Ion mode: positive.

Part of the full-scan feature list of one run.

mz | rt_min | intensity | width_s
641.536 | 16.20 | 2.7e1 | 5
182.190 | 16.20 | 1.8e1 | 8
497.446 | 16.20 | 1.8e1 | 8
136.021 | 16.20 | 1.4e1 | 3
619.540 | 16.21 | 5.3e1 | 12
680.637 | 16.21 | 4.0e1 | 5
631.537 | 16.21 | 3.5e1 | 6
542.515 | 16.21 | 3.1e1 | 3
667.623 | 16.21 | 2.4e1 | 4
519.433 | 16.21 | 1.4e1 | 7
633.545 | 16.22 | 4.7e1 | 4
696.606 | 16.22 | 3.6e1 | 5
525.482 | 16.22 | 2.5e1 | 4
100.014 | 16.22 | 1.4e1 | 4
579.523 | 16.23 | 5.1e1 | 4
670.567 | 16.23 | 3.2e1 | 4
654.547 | 16.23 | 2.9e1 | 5
685.576 | 16.23 | 2.9e1 | 5
383.244 | 16.23 | 1.8e1 | 6
552.501 | 16.24 | 7.5e1 | 5
638.603 | 16.24 | 5.7e1 | 24
664.620 | 16.24 | 5.1e1 | 6
565.513 | 16.24 | 4.5e1 | 3
265.957 | 16.24 | 2.5e1 | 10
421.292 | 16.24 | 1.7e1 | 5
903.638 | 16.24 | 1.4e1 | 4
618.540 | 16.24 | 7.3e1 | 5
184.983 | 16.24 | 4.3e1 | 17
569.540 | 16.24 | 4.0e1 | 6
510.457 | 16.24 | 3.3e1 | 5
496.454 | 16.24 | 3.2e1 | 8
643.540 | 16.24 | 2.5e1 | 4
742.649 | 16.24 | 2.4e1 | 7
141.984 | 16.24 | 1.9e1 | 8
839.432 | 16.24 | 1.3e1 | 5
781.472 | 16.24 | 1.3e1 | 6
468.422 | 16.24 | 1.3e1 | 6
538.488 | 16.25 | 7.2e1 | 5
576.499 | 16.25 | 7.0e1 | 6
550.493 | 16.25 | 6.7e1 | 9
